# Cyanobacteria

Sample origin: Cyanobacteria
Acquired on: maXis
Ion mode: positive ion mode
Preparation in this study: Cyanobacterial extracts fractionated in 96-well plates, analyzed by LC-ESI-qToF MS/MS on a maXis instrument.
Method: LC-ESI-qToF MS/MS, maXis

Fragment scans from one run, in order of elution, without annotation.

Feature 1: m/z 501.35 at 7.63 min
|mass/charge|Abund|
|-----|-----|
|149.10|6|
|158.96|8|
|159.11|5|
|192.99|7|
|224.15|6|
|226.95|22|
|301.17|5|
|340.74|5|
|362.94|7|
|366.77|5|
|388.85|5|
|399.39|5|
|439.33|8|
|456.35|6|
|461.31|4|
|463.35|5|
|495.33|5|
|498.43|4|
|499.36|5|
|501.34|100|
|501.52|8|

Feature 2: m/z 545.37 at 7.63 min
|mass/charge|Abund|
|-----|-----|
|79.89|9|
|131.08|6|
|160.97|7|
|188.96|6|
|235.15|7|
|277.26|8|
|297.01|6|
|305.14|11|
|345.17|7|
|430.28|7|
|434.89|6|
|453.33|6|
|463.19|6|
|469.33|6|
|481.26|6|
|511.82|6|
|531.29|7|
|541.85|7|
|542.69|7|
|542.96|7|
|543.36|6|
|545.36|100|

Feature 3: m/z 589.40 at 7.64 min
|mass/charge|Abund|
|-----|-----|
|117.08|8|
|155.01|9|
|226.95|9|
|263.16|9|
|310.14|9|
|345.24|14|
|351.09|7|
|383.94|8|
|409.33|7|
|449.32|7|
|449.91|7|
|474.27|7|
|486.21|7|
|509.33|8|
|543.40|7|
|555.84|7|
|555.87|9|
|564.66|9|
|586.87|8|
|587.47|9|
|589.33|7|
|589.40|100|

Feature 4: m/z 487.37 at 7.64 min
|mass/charge|Abund|
|-----|-----|
|95.08|7|
|160.03|9|
|161.13|9|
|171.12|8|
|173.14|7|
|179.90|7|
|187.14|7|
|204.18|8|
|219.16|10|
|220.17|7|
|243.10|8|
|283.24|7|
|285.23|9|
|325.22|8|
|361.23|7|
|374.22|8|
|423.22|7|
|449.58|9|
|469.32|8|
|485.12|7|
|485.35|8|
|487.36|100|

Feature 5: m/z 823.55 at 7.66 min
|mass/charge|Abund|
|-----|-----|
|47.63|9|
|132.99|8|
|137.13|7|
|185.90|8|
|195.10|7|
|226.95|12|
|227.96|7|
|309.28|7|
|336.24|7|
|345.23|7|
|346.24|7|
|504.30|8|
|511.32|7|
|553.26|7|
|553.36|7|
|558.08|7|
|559.30|7|
|673.36|7|
|683.84|7|
|820.52|10|
|821.63|8|
|823.54|100|

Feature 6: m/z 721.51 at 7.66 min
|mass/charge|Abund|
|-----|-----|
|123.08|9|
|158.96|10|
|207.14|9|
|208.06|8|
|226.95|16|
|227.09|9|
|229.95|17|
|284.11|8|
|297.09|10|
|314.08|10|
|346.24|10|
|430.91|9|
|465.38|11|
|493.33|12|
|494.34|16|
|599.30|9|
|651.47|9|
|685.44|12|
|685.89|11|
|718.82|9|
|721.36|14|
|721.50|100|

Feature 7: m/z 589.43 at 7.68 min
|mass/charge|Abund|
|-----|-----|
|135.05|5|
|161.13|5|
|263.12|5|
|277.18|5|
|315.44|5|
|412.36|4|
|430.28|5|
|457.85|4|
|458.21|5|
|480.35|5|
|510.32|5|
|521.36|20|
|522.36|6|
|523.37|5|
|523.41|6|
|553.36|4|
|556.35|4|
|586.40|4|
|587.26|4|
|587.58|4|
|589.43|100|
|589.55|5|

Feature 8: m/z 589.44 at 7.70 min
|mass/charge|Abund|
|-----|-----|
|135.05|3|
|184.89|3|
|201.14|3|
|281.12|3|
|293.13|3|
|346.30|3|
|363.20|3|
|393.36|3|
|411.36|3|
|414.30|3|
|415.24|3|
|457.51|3|
|480.36|3|
|515.49|3|
|521.36|5|
|555.36|3|
|556.55|3|
|586.35|3|
|586.47|3|
|587.39|4|
|587.45|3|
|589.43|100|

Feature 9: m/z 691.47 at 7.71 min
|mass/charge|Abund|
|-----|-----|
|165.05|5|
|205.10|7|
|209.09|4|
|220.02|4|
|226.95|7|
|233.10|5|
|299.07|5|
|346.24|7|
|365.06|5|
|365.27|4|
|366.31|6|
|379.31|4|
|432.35|4|
|460.30|5|
|467.53|5|
|490.43|5|
|513.30|5|
|526.78|5|
|537.35|4|
|561.33|5|
|689.41|6|
|691.46|100|

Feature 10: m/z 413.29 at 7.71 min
|mass/charge|Abund|
|-----|-----|
|115.09|9|
|159.04|7|
|171.12|7|
|229.12|8|
|230.79|9|
|246.67|8|
|257.20|7|
|287.16|9|
|301.18|13|
|302.21|7|
|313.18|8|
|314.18|7|
|318.69|7|
|345.20|8|
|371.17|7|
|397.27|22|
|397.42|7|
|410.40|8|
|411.27|7|
|413.29|100|
|413.32|98|
|413.40|7|

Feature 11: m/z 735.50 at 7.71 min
|mass/charge|Abund|
|-----|-----|
|162.14|9|
|197.13|5|
|226.95|5|
|278.15|7|
|280.13|6|
|316.16|5|
|334.67|6|
|337.18|6|
|350.08|6|
|363.93|5|
|365.26|6|
|391.22|5|
|430.91|8|
|494.57|12|
|500.86|6|
|513.34|6|
|521.36|7|
|523.59|5|
|599.15|5|
|692.98|5|
|732.50|5|
|735.49|100|

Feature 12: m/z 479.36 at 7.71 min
|mass/charge|Abund|
|-----|-----|
|98.72|10|
|123.12|8|
|135.13|7|
|145.11|6|
|171.12|8|
|177.11|6|
|201.16|17|
|215.17|13|
|219.16|7|
|226.96|8|
|235.21|7|
|248.16|6|
|261.19|8|
|265.20|6|
|295.61|7|
|341.21|7|
|421.34|8|
|439.15|8|
|477.33|8|
|479.20|6|
|479.35|100|
|479.40|7|

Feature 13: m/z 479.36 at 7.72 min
|mass/charge|Abund|
|-----|-----|
|108.05|7|
|133.99|6|
|153.15|6|
|161.13|10|
|179.14|5|
|189.17|6|
|201.17|7|
|202.17|7|
|225.16|5|
|251.14|6|
|261.17|6|
|264.40|6|
|287.09|5|
|307.14|5|
|382.13|5|
|403.33|5|
|407.17|6|
|415.28|6|
|421.35|15|
|477.32|14|
|477.42|5|
|479.35|100|

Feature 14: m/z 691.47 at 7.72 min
|mass/charge|Abund|
|-----|-----|
|166.99|6|
|167.14|6|
|226.95|9|
|235.13|6|
|245.14|6|
|257.25|5|
|259.09|8|
|263.17|5|
|264.93|9|
|311.15|8|
|375.26|6|
|430.91|5|
|460.24|5|
|475.29|6|
|493.34|6|
|505.30|7|
|516.34|7|
|521.35|11|
|624.85|5|
|647.45|7|
|689.35|5|
|691.46|100|

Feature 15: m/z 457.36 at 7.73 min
|mass/charge|Abund|
|-----|-----|
|124.12|9|
|135.12|7|
|145.10|7|
|149.10|7|
|199.15|7|
|201.16|7|
|207.18|7|
|221.09|7|
|233.19|7|
|242.93|7|
|289.99|7|
|341.28|7|
|385.29|7|
|418.33|7|
|421.35|8|
|454.29|9|
|454.79|7|
|455.11|8|
|455.30|8|
|455.35|7|
|455.50|14|
|457.35|100|

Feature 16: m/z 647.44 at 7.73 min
|mass/charge|Abund|
|-----|-----|
|168.09|5|
|193.12|5|
|216.60|5|
|226.09|5|
|277.08|5|
|299.35|4|
|365.26|4|
|369.26|4|
|442.89|7|
|447.89|4|
|479.30|5|
|491.23|5|
|521.35|5|
|522.37|5|
|547.27|7|
|570.06|5|
|584.86|6|
|602.47|5|
|645.36|5|
|645.54|6|
|647.33|7|
|647.43|100|

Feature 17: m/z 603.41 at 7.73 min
|mass/charge|Abund|
|-----|-----|
|147.14|6|
|158.57|5|
|202.15|5|
|219.13|5|
|226.96|6|
|248.40|5|
|277.16|6|
|285.25|6|
|399.28|5|
|423.16|6|
|460.29|6|
|479.35|7|
|537.35|8|
|539.37|5|
|557.40|5|
|560.29|6|
|560.35|7|
|599.39|7|
|600.90|5|
|601.37|7|
|601.51|7|
|603.41|100|

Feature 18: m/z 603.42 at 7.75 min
|mass/charge|Abund|
|-----|-----|
|191.11|4|
|220.84|4|
|226.95|4|
|227.95|5|
|277.14|4|
|349.27|4|
|362.10|5|
|365.27|6|
|373.19|4|
|398.28|4|
|431.39|5|
|450.10|5|
|457.37|4|
|498.96|4|
|523.37|4|
|535.34|5|
|537.36|10|
|601.40|7|
|601.52|4|
|603.33|4|
|603.41|100|
|603.59|4|

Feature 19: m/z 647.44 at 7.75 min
|mass/charge|Abund|
|-----|-----|
|105.93|8|
|158.97|7|
|226.95|8|
|231.12|7|
|242.93|14|
|299.12|7|
|379.92|8|
|391.13|6|
|450.24|7|
|479.35|7|
|510.91|7|
|520.88|8|
|522.58|8|
|571.40|7|
|579.48|7|
|596.25|7|
|612.91|8|
|643.92|10|
|644.40|7|
|644.93|9|
|645.44|10|
|647.43|100|

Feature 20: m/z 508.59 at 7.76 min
|mass/charge|Abund|
|-----|-----|
|135.08|6|
|225.16|6|
|306.81|7|
|365.25|6|
|371.26|8|
|422.47|7|
|437.25|6|
|438.90|7|
|440.15|6|
|442.87|8|
|464.52|6|
|473.13|8|
|474.29|9|
|494.28|6|
|506.33|7|
|506.43|7|
|506.57|14|
|508.32|15|
|508.36|7|
|508.42|11|
|508.58|100|

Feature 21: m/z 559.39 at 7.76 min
|mass/charge|Abund|
|-----|-----|
|151.08|4|
|167.09|5|
|199.11|5|
|229.08|4|
|279.12|4|
|301.14|3|
|356.90|5|
|479.35|10|
|480.37|5|
|481.53|4|
|487.36|4|
|493.33|7|
|494.34|4|
|496.45|4|
|497.37|4|
|521.36|4|
|521.42|4|
|522.37|4|
|527.34|5|
|556.86|4|
|557.37|9|
|559.38|100|

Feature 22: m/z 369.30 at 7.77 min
|mass/charge|Abund|
|-----|-----|
|69.47|4|
|95.08|4|
|99.06|4|
|107.09|6|
|149.87|5|
|159.12|5|
|160.12|5|
|163.15|4|
|189.06|4|
|191.18|4|
|243.20|5|
|253.87|4|
|299.20|4|
|299.24|4|
|301.22|4|
|309.06|4|
|315.35|4|
|324.36|5|
|367.19|5|
|367.38|4|
|369.26|23|
|369.30|100|

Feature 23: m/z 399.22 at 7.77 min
|mass/charge|Abund|
|-----|-----|
|68.30|4|
|175.11|4|
|181.02|4|
|253.20|3|
|265.97|3|
|299.35|4|
|341.14|4|
|357.21|5|
|382.81|3|
|396.05|3|
|397.23|4|
|397.27|3|
|397.31|3|
|399.21|100|
|399.31|9|
|399.45|3|

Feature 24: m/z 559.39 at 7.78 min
|mass/charge|Abund|
|-----|-----|
|166.59|4|
|201.12|8|
|218.92|5|
|260.89|4|
|297.19|4|
|356.91|4|
|358.15|4|
|433.45|6|
|479.37|5|
|488.87|4|
|493.33|8|
|494.34|6|
|513.37|7|
|516.50|4|
|526.33|5|
|555.85|4|
|556.86|5|
|557.37|4|
|559.12|7|
|559.38|100|
|559.51|6|
|559.55|4|

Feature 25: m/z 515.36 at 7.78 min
|mass/charge|Abund|
|-----|-----|
|125.10|6|
|158.97|11|
|242.93|5|
|311.03|5|
|313.10|4|
|345.25|6|
|379.91|3|
|384.29|5|
|391.73|6|
|415.29|6|
|416.34|4|
|476.34|5|
|477.35|5|
|481.80|4|
|494.33|6|
|499.37|5|
|512.32|4|
|512.84|4|
|513.41|3|
|515.35|100|
|515.48|12|
|515.55|5|

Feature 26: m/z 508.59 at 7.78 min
|mass/charge|Abund|
|-----|-----|
|133.08|6|
|183.12|6|
|198.08|10|
|235.12|5|
|236.12|5|
|254.29|5|
|256.30|5|
|257.29|5|
|284.30|6|
|311.17|6|
|318.35|8|
|376.89|5|
|395.73|6|
|406.23|6|
|446.35|5|
|466.79|5|
|474.31|5|
|474.81|7|
|476.30|6|
|506.57|8|
|508.34|8|
|508.58|100|

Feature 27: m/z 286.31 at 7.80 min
|mass/charge|Abund|
|-----|-----|
|101.08|4|
|152.43|4|
|225.15|4|
|260.43|5|
|261.15|4|
|268.31|9|
|283.99|4|
|284.30|11|
|284.33|18|
|286.31|100|

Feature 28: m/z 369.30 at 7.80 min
|mass/charge|Abund|
|-----|-----|
|185.88|8|
|242.06|5|
|250.97|7|
|251.42|6|
|274.98|6|
|303.20|7|
|327.23|4|
|353.28|5|
|367.24|6|
|367.35|6|
|369.30|100|

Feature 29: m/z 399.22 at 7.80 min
|mass/charge|Abund|
|-----|-----|
|150.12|5|
|156.13|6|
|168.95|6|
|204.46|6|
|211.25|6|
|309.22|7|
|321.25|6|
|333.16|6|
|345.19|6|
|383.30|6|
|383.33|6|
|397.30|5|
|397.36|5|
|397.43|4|
|397.60|6|
|399.21|100|
|399.27|6|
|399.30|10|
|399.40|5|

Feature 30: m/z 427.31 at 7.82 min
|mass/charge|Abund|
|-----|-----|
|141.08|10|
|158.12|10|
|158.97|9|
|226.53|11|
|226.95|41|
|302.20|8|
|366.79|10|
|372.42|12|
|381.33|8|
|388.74|13|
|393.30|8|
|411.02|9|
|411.28|14|
|424.27|5|
|424.32|8|
|424.77|15|
|427.30|100|
